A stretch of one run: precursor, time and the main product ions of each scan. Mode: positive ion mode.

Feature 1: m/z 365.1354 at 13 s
158.9271 (16)
170.9241 (11)
186.9200 (32)
194.9471 (34)
196.9421 (8)
198.9416 (22)
204.9291 (10)
212.1446 (8)
214.9170 (100)
222.9451 (27)
232.9294 (67)
236.8758 (8)
240.9514 (15)
250.9383 (98)
251.9356 (16)
252.9647 (9)
268.9464 (21)
301.9113 (8)
331.2147 (13)
335.2424 (13)
362.2838 (22)
363.2793 (27)

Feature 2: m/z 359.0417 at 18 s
126.9735 (5)
132.0018 (34)
144.9825 (5)
146.0167 (12)
160.0362 (8)
175.0440 (10)
189.0577 (5)
197.9725 (5)
199.9889 (45)
204.0229 (25)
226.0003 (12)
243.0348 (6)
255.0301 (29)
257.0476 (25)
269.0463 (100)
270.0522 (8)
271.0588 (6)
283.0244 (8)
287.0518 (9)
301.0344 (48)
315.0509 (5)
359.0398 (41)

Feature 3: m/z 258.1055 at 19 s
86.0966 (15)
98.9830 (14)
104.1055 (41)
105.1089 (4)
116.9838 (2)
124.9976 (100)
141.0990 (2)
166.0621 (4)
184.0694 (70)
185.0758 (5)

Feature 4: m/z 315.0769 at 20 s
93.0729 (1)
103.0527 (1)
107.0847 (2)
121.0632 (4)
123.0542 (3)
132.0636 (3)
136.0730 (2)
136.9298 (2)
138.0514 (2)
149.0588 (2)
158.1162 (2)
166.0733 (1)
169.0311 (1)
179.0818 (1)
182.0412 (24)
183.0448 (1)
190.9682 (1)
211.0711 (1)
239.0606 (5)
257.0719 (21)
258.0709 (3)
315.0771 (100)

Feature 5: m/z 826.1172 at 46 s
188.0698 (34)
189.0752 (6)
205.0969 (7)
622.0294 (100)
623.0327 (13)

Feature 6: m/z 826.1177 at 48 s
146.0604 (3)
188.0698 (32)
189.0739 (3)
205.0962 (9)
540.0048 (2)
622.0281 (100)
623.0334 (13)

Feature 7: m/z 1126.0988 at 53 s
146.0598 (8)
170.0603 (5)
188.0702 (100)
189.0730 (20)
205.0969 (50)
206.0955 (6)
227.0769 (11)
228.0753 (2)
249.0581 (4)
315.0797 (6)
766.7806 (2)
768.5054 (2)
922.0148 (31)
923.0156 (7)

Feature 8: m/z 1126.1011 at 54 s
132.0807 (3)
146.0579 (5)
147.0773 (2)
159.0989 (3)
188.0695 (100)
189.0753 (7)
204.0921 (3)
205.0966 (47)
206.0960 (9)
210.0514 (2)
227.0786 (12)
249.0661 (4)
315.0929 (3)
379.0477 (2)
469.1758 (2)
584.5769 (2)
671.5121 (3)
846.5477 (2)
922.0170 (27)
923.0257 (7)
924.0320 (2)
1096.9592 (2)

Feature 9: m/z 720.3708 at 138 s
158.0963 (7)
175.1207 (17)
185.1227 (9)
214.1003 (3)
233.0936 (6)
289.1358 (9)
306.1602 (7)
379.2001 (3)
393.6658 (4)
397.2086 (4)
416.2043 (4)
418.1792 (4)
435.1923 (4)
441.0758 (5)
448.1264 (4)
466.9230 (3)
634.3254 (3)
678.3004 (4)
697.0781 (4)
703.3373 (5)
705.9866 (3)
720.3696 (100)

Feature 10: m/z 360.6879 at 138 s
84.0458 (17)
104.0537 (18)
105.0340 (39)
115.0903 (17)
116.0656 (17)
130.0974 (22)
140.0703 (41)
157.0947 (16)
157.1331 (40)
158.0900 (72)
163.0751 (18)
167.0802 (65)
174.0690 (34)
175.1204 (100)
185.0910 (23)
203.1022 (71)
231.0946 (16)
233.0932 (24)
259.0734 (16)
289.1304 (32)
306.1564 (78)
331.2155 (25)

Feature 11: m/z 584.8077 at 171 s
98.0596 (40)
136.0736 (11)
141.1019 (44)
142.1049 (11)
167.1150 (23)
169.0960 (50)
175.1170 (25)
183.1474 (41)
195.1127 (32)
203.0790 (14)
266.1432 (15)
308.1964 (11)
403.7154 (25)
404.2100 (15)
452.2348 (100)
452.7352 (77)
453.2474 (11)
500.7628 (100)
501.2621 (64)
501.7639 (39)
509.2540 (14)
558.0110 (30)

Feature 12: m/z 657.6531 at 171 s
116.0689 (12)
120.0828 (31)
139.0886 (16)
155.0793 (29)
171.1109 (11)
173.0920 (53)
174.1036 (12)
195.0797 (13)
199.1044 (9)
212.1084 (14)
235.1039 (9)
270.1433 (100)
271.1489 (9)
313.1497 (9)
320.1203 (18)
410.1585 (10)
416.2163 (10)
504.7488 (11)
540.9187 (10)
564.7713 (10)
624.8297 (11)
648.3160 (13)

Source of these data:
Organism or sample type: Mus musculus
MS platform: impact
Method: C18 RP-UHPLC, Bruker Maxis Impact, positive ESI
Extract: methanol-water (1:1)
Material: caecum tissue
Health: colorectal cancer
Project: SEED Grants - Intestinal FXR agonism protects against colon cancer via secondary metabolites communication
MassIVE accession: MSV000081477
